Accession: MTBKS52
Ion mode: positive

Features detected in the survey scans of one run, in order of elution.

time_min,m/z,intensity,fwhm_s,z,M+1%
17.36,680.645,5.4e1,4,-,-
17.36,600.501,4.4e1,4,-,-
17.36,709.634,3.6e1,3,-,-
17.36,455.272,3.5e1,3,-,-
17.36,681.539,3.4e1,2,-,-
17.37,663.589,5.8e1,8,-,-
17.37,716.627,3.5e1,3,-,-
17.37,433.305,2.5e1,5,-,-
17.37,733.676,2.0e1,5,-,-
17.38,536.468,6.2e1,4,-,-
17.38,696.606,5.2e1,3,-,-
17.38,273.156,5.0e1,4,-,-
17.38,546.466,4.4e1,5,-,-
17.38,641.512,3.2e1,6,-,-
17.38,611.477,2.6e1,4,-,-
17.38,575.371,2.0e1,3,-,-
17.38,146.989,1.9e1,5,-,-
17.39,628.526,6.4e1,14,-,-
17.39,656.557,5.5e1,7,-,-
17.39,352.337,4.9e1,5,-,-
17.39,419.292,4.7e1,12,-,-
17.39,823.489,3.9e1,5,-,-
17.39,758.667,3.3e1,10,-,-
17.39,584.457,2.7e1,9,-,-
17.39,521.441,2.6e1,8,-,-
17.39,498.874,2.6e1,4,-,-
17.39,802.721,2.3e1,3,-,-
17.39,500.486,1.6e1,4,-,-
17.39,676.617,7.3e1,5,-,-
17.39,621.564,5.9e1,6,-,-
17.39,519.419,2.5e1,5,-,-
17.39,339.321,1.9e1,5,-,-
17.39,504.416,1.9e1,5,-,-
17.39,304.286,1.8e1,9,-,-
17.40,688.598,6.2e1,7,-,-
17.40,589.484,5.3e1,6,-,-
17.40,561.467,4.6e1,3,-,-
17.40,421.307,4.4e1,4,-,-
17.40,520.441,4.2e1,8,-,-
17.40,498.472,3.3e1,4,-,-
17.40,525.481,3.1e1,5,-,-
17.40,304.962,3.0e1,4,-,-
17.40,498.864,2.9e1,7,-,-
17.40,529.404,2.8e1,4,-,-
17.41,550.495,7.0e1,8,-,-
17.41,602.512,6.7e1,6,-,-
17.41,575.481,6.1e1,5,-,-
17.41,659.568,5.3e1,5,-,-
17.41,553.503,5.3e1,7,-,-
17.41,587.484,4.2e1,19,-,-
17.41,544.444,2.6e1,6,-,-
17.41,326.862,2.2e1,14,-,-
17.42,623.567,6.6e1,4,-,-
17.42,551.486,5.1e1,7,-,-
17.42,413.238,4.7e1,7,-,-
17.42,584.554,4.2e1,10,-,-
17.42,766.647,3.2e1,4,-,-
17.42,509.441,2.4e1,5,-,-
17.42,462.825,1.5e1,5,-,-
17.42,505.410,1.4e1,4,-,-
17.42,735.710,1.4e1,5,-,-
17.43,591.507,5.5e1,5,-,-
17.43,534.459,5.1e1,18,-,-
17.43,627.507,5.0e1,7,-,-
17.43,684.568,4.9e1,4,-,-
17.43,469.898,4.2e1,18,-,-
17.43,102.132,3.6e1,9,-,-
17.43,493.411,1.9e1,5,-,-
17.43,769.619,1.7e1,4,-,-
17.43,488.371,1.4e1,5,-,-
17.44,579.509,7.4e1,14,-,-
17.44,600.494,5.5e1,11,-,-
17.44,526.486,5.4e1,13,-,-
17.44,613.488,4.1e1,8,-,-
17.44,735.610,2.6e1,4,-,-
17.44,768.673,2.3e1,7,-,-
17.44,751.632,1.6e1,4,-,-
17.44,486.463,1.6e1,6,-,-
17.45,540.504,7.4e1,24,-,-
17.45,619.539,7.1e1,29,-,-
17.45,554.525,6.8e1,5,-,-
17.45,631.538,6.4e1,5,-,-
17.45,704.619,6.3e1,8,-,-
17.45,614.512,5.9e1,15,-,-
17.45,720.647,5.8e1,5,-,-
17.45,730.638,4.9e1,9,-,-
17.45,615.507,4.5e1,8,-,-
17.45,653.522,3.7e1,3,-,-
17.45,518.442,2.2e1,2,-,-
17.45,103.957,2.2e1,7,-,-
17.45,666.791,1.8e1,4,-,-
17.45,661.580,6.1e1,6,-,-
17.45,577.506,5.1e1,13,-,-
17.45,714.609,4.7e1,9,-,-
17.45,721.630,4.6e1,4,-,-
17.45,629.529,3.6e1,5,-,-
17.45,713.589,3.2e1,8,-,-
17.45,498.462,2.9e1,3,-,-
17.45,737.653,2.2e1,3,-,-
17.46,722.638,5.6e1,4,-,-
17.46,702.635,5.5e1,6,1,48
17.46,748.673,4.0e1,5,-,-
17.46,573.472,3.8e1,4,-,-
17.46,495.430,2.5e1,5,-,-
17.46,566.855,2.5e1,8,-,-
17.46,673.855,2.1e1,4,-,-
17.47,1021.552,5.6e1,20,1,58
17.47,558.453,4.2e1,7,-,-
17.47,215.121,3.0e1,8,-,-
17.47,605.859,2.5e1,7,-,-
17.47,102.091,2.4e1,5,-,-
17.48,630.543,7.3e1,19,-,-
17.48,649.594,6.2e1,11,-,-
17.48,601.494,5.4e1,4,-,-
17.48,413.249,3.9e1,4,-,-
17.48,556.535,3.7e1,4,-,-
17.48,709.580,3.6e1,3,-,-
17.48,547.461,3.5e1,3,-,-
17.48,697.577,3.2e1,4,-,-
17.48,731.646,3.0e1,5,-,-
17.48,516.417,1.9e1,3,-,-
17.48,702.819,1.9e1,5,-,-
17.50,588.503,6.8e1,11,-,-
17.50,603.506,6.4e1,10,-,-
17.50,631.531,5.9e1,5,-,-
17.50,671.564,5.1e1,7,-,-
17.50,537.475,4.1e1,6,-,-
17.50,506.423,2.9e1,4,-,-
17.50,523.458,2.3e1,4,-,-
17.50,768.645,2.2e1,8,-,-
17.50,470.427,1.5e1,3,-,-
17.50,554.516,7.4e1,8,-,-
17.50,702.615,6.5e1,5,-,-
17.50,549.480,4.3e1,4,-,-
17.50,573.462,3.2e1,4,-,-
17.50,667.657,2.5e1,4,-,-
17.50,482.435,2.5e1,8,-,-
17.50,257.129,1.3e1,4,-,-
17.51,575.478,4.2e1,3,-,-
17.51,102.134,3.4e1,5,-,-
17.51,521.447,3.0e1,4,-,-
17.51,528.520,2.7e1,4,-,-
17.52,538.486,7.4e1,6,-,-
17.52,591.514,6.9e1,12,-,-
17.52,686.590,6.3e1,12,-,-
17.52,551.493,4.4e1,3,-,-
17.53,579.512,5.9e1,4,-,-
17.53,631.546,5.7e1,4,-,-
17.53,684.574,5.7e1,4,-,-
17.53,563.487,5.1e1,4,-,-
17.53,611.586,4.6e1,5,-,-
17.53,547.448,4.2e1,4,-,-
17.53,569.538,2.9e1,3,-,-
17.53,331.191,1.3e1,3,-,-
17.54,658.568,7.2e1,15,1,64
17.54,550.490,6.6e1,12,-,-
17.54,273.155,5.8e1,8,-,-
17.54,560.473,5.7e1,8,-,-
17.54,659.556,5.5e1,4,-,-
17.54,567.521,5.0e1,4,-,-
17.54,534.459,5.0e1,5,-,-
17.54,508.442,4.0e1,4,-,-
17.54,583.543,3.9e1,6,-,-
17.54,712.605,3.5e1,5,-,-
17.54,729.623,3.1e1,8,-,-
17.54,509.441,3.0e1,5,-,-
17.54,440.933,1.3e1,6,-,-
17.55,621.562,6.6e1,10,-,-
17.55,704.633,6.6e1,5,-,-
17.55,675.592,5.2e1,4,-,-
17.55,611.564,5.1e1,5,-,-
17.55,643.528,4.2e1,6,-,-
17.55,1022.560,4.1e1,4,-,-
17.55,599.473,3.9e1,9,-,-
17.55,557.426,3.6e1,5,-,-
17.55,484.451,3.3e1,9,-,-
17.55,723.612,3.2e1,3,-,-
17.55,506.435,2.7e1,5,-,-
17.55,486.474,1.3e1,6,-,-
17.56,652.608,6.8e1,7,-,-
17.56,579.520,6.3e1,8,-,-
17.56,548.475,6.1e1,12,-,-
17.56,688.609,6.0e1,2,-,-
17.56,574.489,5.9e1,14,-,-
17.56,728.608,4.3e1,4,-,-
17.56,551.481,4.3e1,3,-,-
17.56,535.454,3.7e1,14,-,-
17.56,673.839,1.9e1,3,-,-
17.56,661.577,5.5e1,4,-,-
17.56,614.506,5.4e1,7,-,-
17.56,182.190,4.4e1,17,-,-
17.56,679.632,4.1e1,5,-,-
17.56,573.472,3.4e1,7,-,-
17.56,496.460,2.9e1,5,-,-
17.56,542.527,2.9e1,3,-,-
17.56,667.638,2.8e1,5,-,-
17.57,568.531,7.4e1,4,-,-
17.57,645.559,5.6e1,9,-,-
17.57,700.593,5.4e1,4,-,-
17.57,338.327,4.2e1,4,-,-
17.57,539.477,3.8e1,3,-,-
17.57,666.519,3.5e1,5,-,-
17.58,694.609,6.6e1,5,-,-
17.58,672.577,5.4e1,6,-,-
17.58,581.532,5.3e1,4,-,-
17.58,766.661,3.1e1,9,-,-
17.58,653.629,3.0e1,5,-,-
17.58,197.974,2.4e1,7,-,-
17.58,653.499,2.2e1,4,-,-
17.59,129.990,5.2e1,41,-,-
17.59,413.239,3.3e1,5,-,-
17.59,326.859,3.0e1,7,-,-
17.59,733.666,2.5e1,4,-,-
17.60,686.585,6.3e1,8,-,-
17.60,655.530,5.5e1,6,-,-
17.60,273.159,4.7e1,2,-,-
17.60,102.131,3.9e1,7,-,-
17.60,217.096,1.7e1,5,-,-
17.61,734.691,7.0e1,5,-,-
17.61,401.910,4.7e1,5,-,-
17.61,229.130,3.9e1,5,-,-
17.61,615.505,5.1e1,18,-,-
17.61,597.559,3.3e1,7,-,-
17.61,1221.604,3.1e1,3,-,-
17.62,616.530,6.0e1,8,-,-
17.62,530.799,3.1e1,6,-,-
17.62,584.455,2.1e1,9,-,-
17.63,652.612,5.3e1,4,-,-
17.63,659.564,4.9e1,4,-,-
17.63,663.602,4.9e1,5,-,-
17.63,728.634,3.8e1,4,-,-
17.63,215.122,2.6e1,5,-,-
17.64,877.759,4.0e1,4,-,-
17.64,1074.623,2.8e1,3,-,-
17.64,772.627,1.9e1,3,-,-
17.64,847.609,1.7e1,4,-,-
17.65,649.568,5.9e1,3,-,-
17.65,822.451,4.7e1,5,-,-
17.65,677.600,4.6e1,6,-,-
17.65,1210.611,3.2e1,3,-,-
17.65,743.599,2.0e1,4,-,-
17.65,818.723,1.6e1,4,-,-
17.65,763.668,1.5e1,4,-,-
17.66,710.612,5.8e1,9,-,-
17.66,684.580,4.8e1,5,-,-
17.66,651.584,4.7e1,4,-,-
17.66,721.628,4.6e1,4,-,-
17.66,748.656,4.4e1,4,-,-
17.66,671.557,3.5e1,4,-,-
17.66,975.729,2.3e1,9,-,-
17.66,782.650,1.8e1,4,-,-
17.66,524.789,1.4e1,4,-,-
17.67,704.620,6.2e1,5,-,-
17.67,730.611,4.8e1,3,-,-
17.67,841.725,3.5e1,8,-,-
17.67,745.637,3.3e1,3,-,-
17.67,774.645,3.2e1,5,-,-
17.67,1382.596,3.0e1,9,-,-
17.67,796.707,2.1e1,4,-,-
17.67,1317.582,2.0e1,5,-,-
17.67,1550.490,1.6e1,3,-,-
17.67,1110.683,6.4e1,10,1,35
17.67,938.671,5.1e1,3,-,-
17.67,684.568,4.7e1,7,-,-
17.67,641.532,4.5e1,3,-,-
17.67,1022.561,3.8e1,8,-,-
17.67,640.614,2.6e1,4,-,-
17.67,635.827,2.3e1,5,-,-
17.68,568.534,6.7e1,10,-,-
17.68,673.832,5.5e1,9,-,-
17.68,538.484,4.9e1,4,-,-
17.68,537.879,4.7e1,3,-,-
17.68,822.458,4.1e1,4,-,-
17.68,1278.581,3.4e1,5,-,-
17.68,681.531,2.3e1,4,-,-
17.69,562.487,6.3e1,12,-,-
17.69,720.628,5.6e1,9,-,-
17.69,1013.726,4.3e1,7,-,-
17.69,698.596,4.0e1,10,-,-
17.69,102.096,3.0e1,6,-,-
17.69,1221.639,2.6e1,3,-,-
17.69,1045.665,2.3e1,3,-,-
17.70,605.852,7.0e1,11,-,-
17.70,576.502,6.6e1,5,-,-
17.70,870.702,6.1e1,9,-,-
17.70,1178.661,5.3e1,8,-,-
17.70,1006.661,5.2e1,7,-,-
17.70,623.579,5.1e1,8,-,-
17.70,1013.744,4.6e1,7,-,-
17.70,712.608,3.7e1,4,-,-
17.71,696.588,5.0e1,10,-,-
17.71,945.729,4.7e1,5,-,-
17.71,1081.706,4.2e1,7,-,-
17.71,1142.604,3.6e1,7,-,-
17.71,585.467,3.4e1,8,-,-
17.71,521.445,3.0e1,10,-,-
17.71,462.831,2.1e1,4,-,-
17.71,854.723,2.0e1,3,-,-
17.72,666.601,7.3e1,8,-,-
17.72,642.537,5.1e1,4,-,-
17.72,1246.651,5.1e1,4,-,-
17.72,1074.653,3.9e1,5,-,-
17.72,522.453,3.5e1,5,-,-
17.72,1518.544,1.9e1,6,-,-
17.72,741.812,7.2e1,11,-,-
17.72,593.531,6.2e1,13,-,-
17.72,938.681,6.1e1,3,-,-
17.72,645.551,5.7e1,7,-,-
17.72,877.766,5.2e1,5,-,-
17.72,603.502,4.4e1,4,-,-
17.72,498.469,2.5e1,3,-,-
17.72,229.137,2.2e1,4,-,-
17.72,446.862,2.2e1,5,-,-
17.72,514.495,1.8e1,5,-,-
17.73,647.566,6.6e1,14,-,-
17.73,537.870,5.3e1,6,-,-
17.73,573.471,4.0e1,4,-,-
17.74,658.559,6.7e1,14,-,-
17.74,567.522,5.5e1,5,-,-
17.74,657.549,4.9e1,7,-,-
17.74,625.496,3.3e1,4,-,-
17.74,1210.608,2.5e1,6,-,-
17.74,1285.622,2.2e1,6,-,-
17.74,197.973,1.8e1,4,-,-
17.74,1143.638,1.5e1,5,-,-
17.75,588.491,6.2e1,8,-,-
17.75,658.564,6.2e1,4,-,-
17.75,631.534,6.1e1,6,-,-
17.75,736.658,5.9e1,4,-,-
17.75,702.598,5.8e1,9,-,-
17.75,617.522,5.5e1,16,-,-
17.75,577.498,5.3e1,8,-,-
17.75,129.989,5.3e1,6,-,-
17.75,628.535,4.8e1,6,-,-
17.75,441.271,4.3e1,7,-,-
17.75,655.527,3.3e1,3,-,-
17.75,559.461,3.2e1,5,-,-
17.75,1217.690,2.3e1,4,-,-
17.75,544.444,2.2e1,5,-,-
17.76,609.554,7.2e1,7,-,-
17.76,621.555,7.1e1,9,-,-
17.76,553.502,4.1e1,3,-,-
17.76,909.709,3.3e1,8,-,-
17.76,555.520,3.1e1,5,-,-
17.76,413.248,2.9e1,6,-,-
17.76,721.612,2.7e1,4,-,-
17.77,694.620,6.0e1,3,-,-
17.77,700.603,5.0e1,3,-,-
17.77,526.488,4.3e1,5,-,-
17.77,675.603,4.3e1,4,-,-
17.77,599.467,4.0e1,6,-,-
17.77,549.470,4.0e1,20,-,-
17.77,535.450,3.6e1,3,-,-
17.77,510.469,3.2e1,9,-,-
17.77,715.630,2.3e1,5,-,-
17.77,431.884,1.8e1,3,-,-
17.78,688.599,6.7e1,4,-,-
17.78,607.538,6.6e1,9,-,-
17.78,538.494,6.0e1,5,-,-
17.78,591.508,5.4e1,4,-,-
17.78,548.467,5.4e1,7,-,-
17.78,670.566,5.3e1,4,-,-
17.78,401.915,5.2e1,5,-,-
17.78,682.584,5.0e1,4,-,-
17.78,587.466,4.2e1,4,-,-
17.78,496.451,3.2e1,4,-,-
17.78,528.499,2.3e1,3,-,-
17.78,635.573,6.7e1,7,-,-
17.78,629.514,5.6e1,5,-,-
17.78,1021.550,3.8e1,3,-,-
17.78,666.756,3.8e1,6,-,-
17.78,558.453,3.1e1,4,-,-
17.78,508.445,2.6e1,3,-,-
17.78,599.590,1.7e1,3,-,-
17.79,554.523,7.0e1,4,-,-
17.79,637.594,5.0e1,5,-,-
17.79,338.323,3.0e1,7,-,-
17.82,306.877,6.6e1,2,-,-
17.82,100.017,5.6e1,3,-,-
17.83,408.770,5.1e1,4,-,-
17.83,102.513,4.8e1,2,-,-
17.83,123.958,2.7e1,3,-,-
17.83,165.983,7.2e1,6,-,-
17.83,158.003,6.6e1,4,-,-
17.83,140.957,6.2e1,5,-,-
17.83,137.970,5.7e1,4,-,-
17.83,178.993,4.0e1,4,-,-
17.84,145.930,5.5e1,3,-,-
17.84,240.881,3.7e1,3,-,-
17.84,487.686,2.8e1,5,-,-
17.84,127.970,2.1e1,5,-,-
17.85,283.902,3.6e1,6,-,-
17.85,139.470,1.9e1,5,-,-
17.85,451.753,1.8e1,3,-,-
17.87,508.656,1.8e1,4,-,-
17.88,425.734,4.6e1,3,-,-
17.88,212.882,3.0e1,5,-,-
17.88,429.721,2.9e1,5,-,-
17.88,423.736,1.8e1,4,-,-
17.88,359.786,1.6e1,5,-,-
